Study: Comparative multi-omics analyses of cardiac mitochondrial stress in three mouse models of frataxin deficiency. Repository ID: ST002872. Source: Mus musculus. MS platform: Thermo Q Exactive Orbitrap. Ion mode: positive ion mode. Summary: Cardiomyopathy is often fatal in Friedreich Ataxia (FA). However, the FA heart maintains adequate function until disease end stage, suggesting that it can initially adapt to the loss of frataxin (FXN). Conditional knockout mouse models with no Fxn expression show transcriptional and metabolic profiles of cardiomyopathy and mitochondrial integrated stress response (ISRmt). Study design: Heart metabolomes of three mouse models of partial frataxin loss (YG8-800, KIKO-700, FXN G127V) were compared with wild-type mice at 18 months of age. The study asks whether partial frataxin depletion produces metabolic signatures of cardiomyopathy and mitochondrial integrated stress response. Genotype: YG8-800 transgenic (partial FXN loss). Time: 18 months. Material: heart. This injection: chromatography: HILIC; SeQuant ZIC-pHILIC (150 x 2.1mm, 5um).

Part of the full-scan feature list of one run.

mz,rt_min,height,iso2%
262.982,7.96,2.9e4,-
205.104,7.99,1.6e5,-
201.052,7.99,6.1e4,-
202.155,7.99,3.5e4,-
210.133,7.99,3.1e4,-
123.091,7.99,2.7e4,-
133.072,7.99,2.6e4,-
243.060,8.01,2.3e5,-
160.133,8.01,1.8e5,-
144.982,8.01,1.3e5,-
198.123,8.01,6.8e4,-
228.083,8.01,6.2e4,-
146.980,8.01,6.2e4,-
145.072,8.01,5.7e4,-
188.128,8.01,4.4e4,-
193.143,8.01,4.1e4,-
330.059,8.01,3.5e4,-
188.054,8.01,3.4e4,-
166.072,8.01,3.3e4,-
288.202,8.01,2.6e4,-
217.118,8.03,6.5e4,-
277.014,8.03,6.1e4,-
100.039,8.03,3.2e4,-
148.097,8.05,3.0e5,-
187.107,8.05,2.3e5,-
276.126,8.05,4.6e4,-
103.086,8.07,1.0e5,-
236.037,8.07,9.2e4,-
224.128,8.07,8.5e4,-
144.102,8.07,7.6e4,-
172.116,8.07,7.4e4,-
339.132,8.07,3.0e4,-
305.162,8.07,2.8e4,-
257.074,8.09,2.6e5,-
135.003,8.09,1.4e5,-
307.024,8.09,2.9e4,-
334.964,8.09,2.8e4,-
161.107,8.09,2.8e4,-
239.138,8.11,5.5e4,-
257.096,8.11,4.2e4,-
129.066,8.11,4.0e4,-
128.082,8.11,2.5e4,-
224.113,8.13,1.1e5,-
146.165,8.13,1.1e5,-
183.121,8.13,8.5e4,-
273.048,8.13,4.9e4,-
172.133,8.13,4.6e4,-
117.066,8.13,3.9e4,-
234.133,8.13,2.5e4,-
246.094,8.15,4.1e5,-
74.060,8.15,1.4e5,-
220.117,8.15,6.2e4,-
195.121,8.17,7.8e4,-
86.060,8.17,7.7e4,-
261.120,8.17,3.3e4,-
157.061,8.17,3.0e4,-
125.071,8.19,2.8e5,-
228.027,8.19,2.2e5,-
271.063,8.19,5.7e4,-
80.948,8.19,5.2e4,-
228.098,8.19,4.4e4,-
163.075,8.19,3.3e4,-
244.001,8.19,2.9e4,-
262.090,8.19,2.8e4,-
206.045,8.22,3.7e5,-
166.053,8.22,2.8e5,-
219.133,8.22,1.0e5,-
137.071,8.22,1.0e5,-
249.082,8.22,8.9e4,-
126.102,8.22,4.4e4,-
92.070,8.22,4.0e4,-
201.090,8.22,2.7e4,-
105.042,8.24,4.3e5,-
215.139,8.24,2.1e5,-
192.123,8.24,2.1e5,-
152.070,8.24,1.9e5,-
94.065,8.24,1.4e5,-
301.142,8.24,5.8e4,-
405.199,8.24,5.7e4,-
315.028,8.24,3.9e4,-
362.228,8.24,3.8e4,-
304.061,8.24,3.7e4,-
131.081,8.24,3.3e4,-
417.133,8.24,3.1e4,-
185.092,8.24,3.1e4,-
244.053,8.24,2.7e4,-
244.078,8.24,2.5e4,-
162.050,8.26,1.9e5,-
213.123,8.26,1.3e5,-
159.113,8.26,1.2e5,-
190.107,8.26,1.1e5,-
305.134,8.26,9.4e4,-
263.085,8.26,8.5e4,-
359.228,8.26,5.4e4,-
231.134,8.26,5.2e4,-
311.207,8.26,4.0e4,-
292.035,8.26,3.6e4,-
205.047,8.26,2.7e4,-
83.063,8.26,2.6e4,-
143.118,8.26,2.5e4,-
113.071,8.28,1.1e5,-
241.103,8.28,1.1e5,-
236.072,8.28,5.1e4,-
156.102,8.28,4.7e4,-
145.097,8.28,3.2e4,-
267.133,8.28,3.0e4,-
169.097,8.28,3.0e4,-
361.119,8.28,2.7e4,-
116.066,8.30,2.1e5,-
192.074,8.30,1.7e5,-
194.084,8.30,7.9e4,-
116.064,8.30,7.6e4,-
109.076,8.30,4.3e4,-
89.071,8.30,3.8e4,-
394.179,8.30,3.2e4,-
184.108,8.30,3.1e4,-
293.063,8.30,2.6e4,-
435.101,8.30,2.6e4,-
171.089,8.30,2.5e4,-
277.089,8.32,3.9e5,9
116.074,8.32,2.5e5,-
250.050,8.32,1.7e5,-
327.158,8.32,1.2e5,-
235.080,8.32,9.1e4,-
118.090,8.32,7.7e4,-
443.183,8.32,5.4e4,-
214.056,8.32,3.5e4,-
337.121,8.32,3.1e4,-
160.034,8.34,4.0e5,-
117.067,8.34,1.6e5,-
146.081,8.34,1.2e5,-
157.097,8.34,1.1e5,-
227.100,8.34,1.1e5,-
170.081,8.34,1.1e5,-
138.052,8.34,1.1e5,-
297.079,8.34,8.0e4,-
104.101,8.34,4.2e4,-
392.163,8.34,3.7e4,-
370.181,8.34,3.3e4,-
195.088,8.34,2.7e4,-
214.099,8.34,2.5e4,-
104.111,8.36,2.2e5,-
152.056,8.36,2.0e5,-
322.054,8.36,1.8e5,-
315.092,8.36,1.8e5,-
186.087,8.36,8.9e4,-
104.112,8.36,8.8e4,-
198.087,8.36,5.0e4,-
255.064,8.36,5.0e4,-
371.121,8.36,3.3e4,-
368.165,8.36,2.9e4,-
201.061,8.36,2.7e4,-
242.037,8.36,2.6e4,-
174.149,8.38,2.5e5,-
284.098,8.38,2.1e5,-
239.087,8.38,1.5e5,15
261.069,8.38,7.0e4,-
200.027,8.38,4.9e4,-
300.115,8.38,4.8e4,-
302.045,8.38,4.4e4,-
220.043,8.38,4.2e4,-
390.148,8.38,4.2e4,-
198.061,8.38,3.3e4,-
217.154,8.38,3.1e4,-
219.019,8.38,3.0e4,-
329.128,8.38,2.9e4,-
217.993,8.38,2.7e4,-
116.067,8.40,2.8e5,-
105.104,8.40,1.5e5,-
277.136,8.40,1.2e5,-
161.092,8.40,8.2e4,-
245.011,8.40,7.4e4,-
164.067,8.40,3.6e4,-
203.102,8.40,2.9e4,-
223.058,8.40,2.8e4,-
313.124,8.40,2.7e4,-
329.989,8.40,2.5e4,-
124.076,8.42,3.6e5,-
148.114,8.42,1.5e5,-
219.097,8.42,1.4e5,-
241.079,8.42,1.1e5,-
263.061,8.42,4.9e4,-
147.117,8.42,4.1e4,-
347.106,8.42,3.0e4,-
164.091,8.44,6.4e4,-
280.138,8.44,4.1e4,-
186.073,8.44,3.9e4,-
112.039,8.44,3.7e4,-
135.055,8.44,3.3e4,-
346.110,8.44,2.9e4,-
292.101,8.44,2.7e4,-
190.050,8.44,2.7e4,-
119.060,8.44,2.5e4,-
231.170,8.47,6.2e4,-
164.074,8.47,4.8e4,-
105.113,8.47,4.5e4,-
189.970,8.47,4.4e4,-
140.069,8.47,3.0e4,-
229.129,8.49,1.3e5,-
267.136,8.49,1.1e5,-
169.079,8.49,7.5e4,-
209.052,8.49,6.7e4,-
239.127,8.49,5.6e4,-
332.253,8.49,5.1e4,-
182.031,8.49,4.6e4,-
197.980,8.49,3.7e4,-
207.081,8.49,3.5e4,-
122.060,8.49,3.4e4,-
324.128,8.49,3.4e4,-
89.060,8.49,3.0e4,-
257.048,8.49,2.9e4,-
147.959,8.49,2.8e4,-
98.060,8.49,2.7e4,-
274.092,8.49,2.6e4,-
148.993,8.51,1.6e5,-
192.944,8.51,1.3e5,-
142.086,8.51,1.2e5,-
207.077,8.51,7.1e4,-
120.065,8.51,4.7e4,-
139.086,8.51,4.1e4,-
208.918,8.51,3.5e4,-
147.047,8.51,3.3e4,-
190.020,8.51,2.9e4,-
105.042,8.53,4.0e5,-
107.967,8.53,3.4e5,-
191.102,8.53,3.1e5,-
277.921,8.53,8.3e4,-
235.066,8.53,8.2e4,-
404.031,8.53,8.1e4,-
225.029,8.53,5.9e4,-
211.096,8.53,5.6e4,-
320.043,8.53,4.3e4,-
168.123,8.53,4.2e4,-
198.168,8.53,3.7e4,-
457.301,8.53,3.7e4,-
225.072,8.55,1.9e5,-
70.065,8.55,1.6e5,-
72.080,8.55,1.5e5,-
206.027,8.55,1.2e5,-
258.991,8.55,6.6e4,-
123.941,8.55,6.1e4,-
114.055,8.55,6.0e4,-
136.112,8.55,4.9e4,-
125.083,8.55,4.8e4,-
217.107,8.55,2.6e4,-
222.055,8.57,2.5e5,-
141.066,8.57,1.6e5,-
319.054,8.57,1.1e5,-
200.022,8.57,5.4e4,-
214.995,8.57,5.4e4,-
267.110,8.57,5.3e4,-
110.060,8.57,4.4e4,-
193.001,8.57,3.5e4,-
229.135,8.59,1.9e5,-
143.081,8.59,8.8e4,-
392.147,8.59,6.6e4,-
233.970,8.59,4.1e4,-
155.117,8.59,3.8e4,-
86.096,8.61,1.9e5,-
242.115,8.61,1.7e5,-
197.059,8.61,1.3e5,-
182.048,8.61,7.4e4,-
190.143,8.63,8.8e4,-
171.138,8.63,5.0e4,-
392.286,8.63,4.7e4,-
251.184,8.63,4.7e4,-
146.081,8.65,1.2e5,-
222.005,8.65,1.1e5,-
189.123,8.65,7.3e4,-
184.045,8.65,7.2e4,-
172.169,8.65,5.6e4,-
197.004,8.65,4.4e4,-
149.023,8.65,4.3e4,-
208.075,8.67,1.3e5,-
173.091,8.67,7.3e4,-
117.102,8.67,6.8e4,-
369.212,8.67,6.5e4,-
390.259,8.67,5.9e4,-
247.003,8.69,1.8e5,-
329.005,8.69,1.4e5,-
343.233,8.69,7.1e4,-
162.168,8.73,1.5e5,-
316.079,8.73,1.1e5,-
144.927,8.73,9.2e4,-
124.039,8.73,8.6e4,-
85.028,8.73,2.9e4,-
200.068,8.75,1.8e5,-
138.055,8.77,8.3e4,-
162.614,8.77,6.7e4,-
182.114,8.79,3.7e5,-
144.065,8.79,1.3e5,-
101.059,8.79,1.1e5,-
285.129,8.79,5.0e4,-
345.199,8.81,2.9e5,-
506.304,8.81,2.0e5,-
103.039,8.81,1.6e5,-
307.222,8.81,1.5e5,-
212.128,8.84,2.1e5,-
102.066,8.84,2.9e4,-
243.183,8.88,3.5e5,-
221.185,8.88,1.4e5,-
245.180,8.88,1.1e5,-
169.079,8.88,7.6e4,-
128.070,8.90,1.1e5,-
308.047,8.90,8.7e4,-
147.117,8.90,7.3e4,-
284.003,8.90,7.2e4,-
80.049,8.90,5.3e4,-
236.072,8.92,6.3e4,-
304.175,8.92,5.9e4,-
264.071,8.92,4.3e4,-
164.113,8.92,4.0e4,-
126.102,8.94,4.3e5,-
86.096,8.94,3.8e5,-
123.044,8.94,1.9e5,-
305.097,8.94,1.1e5,-
327.079,8.94,1.1e5,-
144.102,8.94,1.1e5,-
368.056,8.94,9.3e4,-
286.053,8.94,7.6e4,-
437.132,8.94,6.6e4,-
140.001,8.94,6.0e4,-
162.130,8.94,5.9e4,-
429.100,8.94,5.3e4,-
140.037,8.94,5.0e4,-
200.023,8.94,4.8e4,-
114.055,8.94,4.7e4,-
129.102,8.94,4.7e4,-
445.164,8.94,4.2e4,-
164.067,8.94,3.9e4,-
102.091,8.96,2.8e5,-
104.992,8.96,1.8e5,-
166.051,8.96,1.7e5,-
119.049,8.96,1.4e5,-
147.044,8.96,1.3e5,-
183.061,8.96,1.1e5,-
291.191,8.96,9.7e4,-
118.065,8.96,9.6e4,-
241.049,8.96,8.7e4,-
80.948,8.96,6.8e4,-
392.287,8.96,6.2e4,-
292.035,8.96,6.0e4,-
311.022,8.96,4.9e4,-
246.181,8.96,3.7e4,-
164.070,8.96,3.6e4,-
242.018,8.96,3.6e4,-
172.112,8.96,3.0e4,-
262.981,8.96,2.6e4,-
201.087,8.98,7.0e4,-
184.045,8.98,6.2e4,-
536.164,8.98,4.9e4,-
211.096,8.98,4.7e4,-
227.069,8.98,3.6e4,-
199.039,8.98,2.8e4,-
190.049,8.98,2.7e4,-
100.112,9.00,1.2e5,-
230.158,9.00,1.1e5,-
198.112,9.00,8.9e4,-
207.077,9.00,6.5e4,-
351.125,9.00,4.5e4,-
261.144,9.00,3.9e4,-
173.092,9.00,2.9e4,-
109.076,9.02,1.5e5,-
176.139,9.02,7.4e4,-
244.129,9.02,4.8e4,-
150.112,9.02,4.6e4,-
111.091,9.02,4.4e4,-
141.102,9.02,3.5e4,-
200.996,9.02,3.3e4,-
121.068,9.02,2.9e4,-
225.071,9.04,1.8e5,-
146.165,9.04,1.1e5,-
149.128,9.04,5.5e4,-
127.099,9.04,3.1e4,-
107.049,9.04,2.6e4,-
156.102,9.06,7.0e4,-
146.019,9.06,5.4e4,-
186.995,9.06,3.6e4,-
161.092,9.09,1.2e5,-
189.134,9.09,9.6e4,-
160.097,9.09,7.3e4,-
227.113,9.09,4.1e4,-
180.101,9.09,3.8e4,-
239.127,9.09,3.7e4,-
168.946,9.09,3.3e4,-
122.060,9.09,2.7e4,-
84.081,9.11,2.2e5,-
180.105,9.11,1.1e5,-
134.081,9.11,8.2e4,-
276.155,9.11,6.5e4,-
210.121,9.11,3.4e4,-
112.039,9.11,3.3e4,-
213.123,9.13,5.8e4,-
192.123,9.13,5.0e4,-
70.065,9.13,3.2e4,-
180.069,9.13,2.6e4,-
152.081,9.13,2.5e4,-
170.969,9.15,2.8e5,-
214.056,9.15,1.8e5,-
153.066,9.15,8.6e4,-
